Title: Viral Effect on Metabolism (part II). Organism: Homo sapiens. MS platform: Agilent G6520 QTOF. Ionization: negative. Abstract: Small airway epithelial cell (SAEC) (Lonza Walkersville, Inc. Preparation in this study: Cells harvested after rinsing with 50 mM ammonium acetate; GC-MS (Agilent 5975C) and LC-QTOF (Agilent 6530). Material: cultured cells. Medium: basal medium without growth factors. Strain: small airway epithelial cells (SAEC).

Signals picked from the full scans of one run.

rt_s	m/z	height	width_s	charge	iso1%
899	173.034	4.6e3	8	-	-
899	255.026	3.1e3	52	-	-
899	206.075	2.5e3	6	-	-
899	503.279	1.8e3	10	-	-
900	202.060	3.9e3	9	-	-
900	583.352	2.3e3	51	-	-
900	499.286	1.6e3	14	-	-
900	286.102	1.6e3	27	-	-
901	383.035	4.4e3	7	-	-
901	462.283	1.7e3	23	-	-
901	436.279	1.6e3	22	-	-
902	263.040	2.9e3	29	-	-
902	397.155	2.0e3	19	-	-
902	540.312	1.7e3	34	-	-
902	663.363	1.6e3	37	-	-
903	383.038	4.4e3	10	-	-
903	347.212	2.5e3	386	-	-
903	445.283	2.0e3	27	-	-
903	194.984	1.6e3	11	-	-
903	311.173	1.6e3	27	-	-
904	474.278	2.3e3	42	-	-
904	192.071	2.0e3	102	-	-
904	625.398	1.7e3	92	-	-
904	287.224	1.6e3	11	-	-
905	188.941	4.0e3	64	-	-
905	599.378	3.4e3	535	-	-
905	380.977	2.6e3	53	-	-
905	460.300	2.3e3	10	-	-
905	488.283	2.1e3	29	-	-
905	286.048	2.1e3	77	-	-
905	477.324	1.8e3	20	-	-
905	472.249	1.7e3	8	-	-
906	516.299	1.7e3	23	-	-
906	307.156	1.6e3	4	-	-
906	529.279	1.6e3	30	-	-
907	196.996	4.8e3	51	-	-
907	488.965	2.5e3	17	-	-
907	499.284	1.9e3	47	-	-
907	269.045	1.7e3	12	-	-
908	230.995	2.5e3	14	-	-
908	220.889	2.4e3	56	-	-
908	497.276	2.3e3	35	-	-
908	511.282	2.1e3	16	-	-
909	202.056	4.0e3	26	-	-
909	438.966	3.1e3	39	-	-
909	583.354	2.2e3	7	-	-
909	263.106	1.9e3	29	-	-
909	591.337	1.9e3	59	-	-
909	277.061	1.7e3	12	-	-
910	330.985	3.4e3	123	-	-
910	377.187	1.7e3	24	-	-
911	489.283	3.9e3	14	-	-
911	365.229	3.0e3	405	-	-
911	156.953	2.6e3	26	-	-
911	325.023	2.6e3	32	-	-
911	477.328	1.9e3	7	-	-
911	397.153	1.8e3	5	-	-
911	225.072	1.6e3	10	-	-
912	471.267	2.4e3	41	-	-
912	235.112	1.8e3	12	-	-
912	415.275	1.6e3	49	-	-
912	388.135	1.6e3	16	-	-
912	485.266	1.6e3	10	-	-
913	260.108	3.5e3	8	-	-
913	517.284	2.1e3	55	-	-
913	381.182	2.1e3	29	-	-
913	274.056	2.1e3	34	-	-
913	445.280	1.8e3	7	-	-
914	388.971	4.0e3	38	-	-
914	463.291	3.2e3	93	-	-
914	311.177	1.7e3	13	-	-
914	430.249	1.6e3	61	-	-
915	489.287	4.0e3	10	-	-
916	174.961	3.7e3	8	-	-
916	280.986	2.9e3	66	-	-
916	275.107	2.9e3	72	-	-
916	366.991	2.2e3	10	-	-
916	307.150	1.6e3	8	-	-
916	312.987	1.6e3	26	-	-
917	351.014	3.5e3	11	-	-
917	245.113	2.1e3	6	-	-
917	423.275	2.1e3	46	-	-
917	462.288	1.6e3	43	-	-
917	423.325	1.6e3	42	-	-
918	271.029	3.6e3	42	-	-
918	253.071	3.6e3	146	-	-
918	231.096	2.6e3	5	-	-
918	267.146	2.4e3	21	-	-
918	262.076	1.9e3	44	-	-
918	404.232	1.9e3	166	-	-
919	286.102	1.9e3	34	-	-
919	477.321	1.7e3	10	-	-
919	624.399	1.7e3	18	-	-
919	269.049	1.6e3	15	-	-
920	338.973	2.6e3	26	-	-
920	450.311	2.5e3	68	-	-
921	132.998	3.2e3	149	-	-
921	344.027	2.9e3	19	-	-
921	418.250	2.4e3	15	-	-
921	445.288	2.0e3	16	-	-
